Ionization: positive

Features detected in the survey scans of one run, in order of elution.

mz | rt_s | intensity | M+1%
787.692 | 251 | 2.5e4 | -
675.596 | 251 | 2.5e4 | -
560.772 | 251 | 2.5e4 | -
663.239 | 251 | 2.4e4 | -
656.584 | 251 | 2.4e4 | -
572.500 | 251 | 2.3e4 | -
654.727 | 251 | 2.3e4 | -
572.354 | 251 | 2.3e4 | -
664.589 | 251 | 2.2e4 | 131
665.242 | 251 | 2.2e4 | -
980.105 | 251 | 2.1e4 | -
560.345 | 251 | 2.1e4 | -
789.488 | 251 | 1.9e4 | -
991.112 | 251 | 1.8e4 | -
648.224 | 251 | 1.8e4 | -
796.901 | 251 | 5.5e4 | -
788.091 | 251 | 5.4e4 | 81
668.083 | 251 | 5.4e4 | 33
796.700 | 251 | 5.1e4 | -
575.216 | 251 | 4.6e4 | -
574.784 | 251 | 4.6e4 | -
581.505 | 251 | 4.5e4 | -
581.931 | 251 | 4.2e4 | -
581.789 | 251 | 4.1e4 | -
574.225 | 251 | 4.0e4 | -
582.075 | 251 | 4.0e4 | -
797.692 | 251 | 4.0e4 | -
578.787 | 251 | 3.8e4 | -
991.614 | 251 | 3.7e4 | 63
575.928 | 251 | 3.5e4 | -
797.097 | 251 | 3.5e4 | -
806.694 | 251 | 3.3e4 | -
667.420 | 251 | 3.2e4 | -
797.495 | 251 | 3.1e4 | -
572.640 | 251 | 3.1e4 | -
657.572 | 251 | 3.0e4 | -
798.090 | 251 | 3.0e4 | -
574.085 | 251 | 2.8e4 | -
578.086 | 251 | 2.8e4 | -
796.495 | 251 | 2.7e4 | -
992.854 | 251 | 2.7e4 | -
671.417 | 251 | 2.5e4 | 97
789.285 | 251 | 2.5e4 | -
569.920 | 251 | 2.3e4 | -
572.083 | 251 | 2.2e4 | -
681.597 | 252 | 5.6e4 | 79
682.423 | 252 | 5.5e4 | 80
587.797 | 252 | 5.3e4 | -
586.803 | 252 | 5.1e4 | -
580.657 | 252 | 4.9e4 | -
580.802 | 252 | 4.6e4 | -
805.706 | 252 | 4.4e4 | -
805.503 | 252 | 4.3e4 | -
581.086 | 252 | 4.2e4 | -
580.514 | 252 | 4.1e4 | -
674.097 | 252 | 3.7e4 | -
682.102 | 252 | 3.6e4 | -
805.905 | 252 | 3.5e4 | -
674.761 | 252 | 3.5e4 | -
675.913 | 252 | 3.3e4 | 83
578.937 | 252 | 3.3e4 | -
580.943 | 252 | 3.2e4 | -
574.510 | 252 | 3.1e4 | -
806.496 | 252 | 3.1e4 | 57
588.078 | 252 | 3.0e4 | -
815.301 | 252 | 2.9e4 | -
582.639 | 252 | 2.7e4 | -
678.757 | 252 | 2.6e4 | 71
584.939 | 252 | 2.6e4 | -
672.246 | 252 | 2.6e4 | -
671.594 | 252 | 2.6e4 | -
806.301 | 252 | 2.5e4 | -
806.896 | 252 | 2.4e4 | -
588.505 | 252 | 2.4e4 | -
586.659 | 252 | 2.3e4 | -
815.100 | 252 | 2.3e4 | -
590.656 | 252 | 2.3e4 | -
815.699 | 252 | 2.2e4 | -
574.655 | 252 | 2.1e4 | -
578.645 | 252 | 2.0e4 | -
580.369 | 252 | 1.8e4 | -
814.111 | 252 | 1.8e4 | -
814.910 | 252 | 1.5e4 | -
585.637 | 252 | 1.4e4 | -
576.209 | 252 | 1.4e4 | -
587.511 | 252 | 5.8e4 | -
593.801 | 252 | 5.8e4 | -
593.943 | 252 | 5.4e4 | -
689.105 | 252 | 5.0e4 | 64
689.760 | 252 | 4.8e4 | 74
587.092 | 252 | 4.6e4 | -
696.441 | 252 | 4.6e4 | 58
594.085 | 252 | 4.4e4 | -
593.239 | 252 | 4.4e4 | -
688.935 | 252 | 4.3e4 | 96
814.511 | 252 | 3.8e4 | -
587.369 | 252 | 3.7e4 | -
683.253 | 252 | 3.6e4 | 42
823.315 | 252 | 3.6e4 | -
593.660 | 252 | 3.5e4 | -
588.364 | 252 | 3.4e4 | -
588.222 | 252 | 3.2e4 | -
814.311 | 252 | 3.2e4 | -
581.647 | 252 | 3.1e4 | -
823.115 | 252 | 3.0e4 | -
814.710 | 252 | 3.0e4 | -
594.797 | 252 | 2.9e4 | -
815.502 | 252 | 2.9e4 | -
600.655 | 252 | 2.6e4 | -
585.074 | 252 | 2.4e4 | -
590.947 | 252 | 2.4e4 | -
686.263 | 252 | 2.3e4 | -
584.511 | 252 | 2.3e4 | -
591.510 | 252 | 2.2e4 | -
679.749 | 252 | 2.2e4 | -
681.429 | 252 | 2.2e4 | -
593.521 | 252 | 2.1e4 | -
585.221 | 252 | 2.1e4 | -
596.953 | 252 | 2.1e4 | -
588.930 | 252 | 2.1e4 | -
594.938 | 252 | 2.0e4 | -
683.586 | 252 | 1.9e4 | -
588.649 | 252 | 1.9e4 | -
584.650 | 252 | 1.9e4 | -
689.432 | 252 | 1.8e4 | -
585.938 | 252 | 1.6e4 | -
591.223 | 252 | 1.5e4 | -
679.584 | 252 | 1.5e4 | -
686.747 | 252 | 1.4e4 | -
823.715 | 252 | 1.4e4 | -
600.092 | 252 | 5.1e4 | -
593.095 | 252 | 4.5e4 | -
696.271 | 252 | 4.5e4 | 84
600.232 | 252 | 4.4e4 | -
697.266 | 252 | 4.4e4 | 43
697.098 | 252 | 4.3e4 | 70
599.950 | 252 | 4.0e4 | -
599.525 | 252 | 4.0e4 | -
600.374 | 252 | 3.9e4 | -
600.800 | 252 | 3.5e4 | 38
599.668 | 252 | 3.4e4 | -
594.510 | 252 | 3.4e4 | -
599.381 | 252 | 3.3e4 | -
600.943 | 252 | 3.2e4 | -
832.118 | 252 | 3.0e4 | -
823.515 | 252 | 2.6e4 | -
831.921 | 252 | 2.6e4 | -
824.308 | 252 | 2.5e4 | -
832.912 | 252 | 2.5e4 | -
824.107 | 252 | 2.5e4 | -
599.808 | 252 | 2.5e4 | -
607.087 | 252 | 2.4e4 | -
601.084 | 252 | 2.3e4 | -
840.724 | 252 | 2.3e4 | -
696.775 | 252 | 2.3e4 | -
597.800 | 252 | 2.2e4 | -
824.506 | 252 | 2.2e4 | -
688.767 | 252 | 2.2e4 | -
600.517 | 252 | 2.1e4 | -
833.108 | 252 | 2.1e4 | -
597.088 | 252 | 2.0e4 | -
832.320 | 252 | 2.0e4 | -
696.111 | 252 | 1.9e4 | -
823.910 | 252 | 1.9e4 | -
698.262 | 252 | 1.8e4 | -
690.424 | 252 | 1.8e4 | 164
609.812 | 252 | 1.8e4 | -
700.934 | 252 | 1.7e4 | -
693.430 | 252 | 1.6e4 | 109
607.653 | 252 | 1.6e4 | -
603.648 | 252 | 1.4e4 | -
604.652 | 252 | 1.3e4 | -
606.522 | 253 | 5.2e4 | -
606.381 | 253 | 4.7e4 | -
605.817 | 253 | 4.4e4 | -
612.811 | 253 | 4.3e4 | 37
606.664 | 253 | 3.8e4 | -
703.778 | 253 | 3.8e4 | 64
703.614 | 253 | 3.5e4 | 79
605.672 | 253 | 3.5e4 | -
605.958 | 253 | 3.4e4 | -
611.961 | 253 | 3.4e4 | -
704.437 | 253 | 2.9e4 | 87
606.806 | 253 | 2.9e4 | 62
711.116 | 253 | 2.8e4 | -
606.947 | 253 | 2.6e4 | -
607.230 | 253 | 2.5e4 | -
606.233 | 253 | 2.4e4 | -
597.656 | 253 | 2.4e4 | -
613.521 | 253 | 2.4e4 | -
618.812 | 253 | 2.4e4 | -
840.924 | 253 | 2.3e4 | -
841.716 | 253 | 2.3e4 | -
841.916 | 253 | 2.2e4 | -
704.115 | 253 | 2.2e4 | -
612.525 | 253 | 1.9e4 | -
607.372 | 253 | 1.8e4 | -
849.732 | 253 | 1.8e4 | -
841.125 | 253 | 1.7e4 | -
705.431 | 253 | 1.6e4 | -
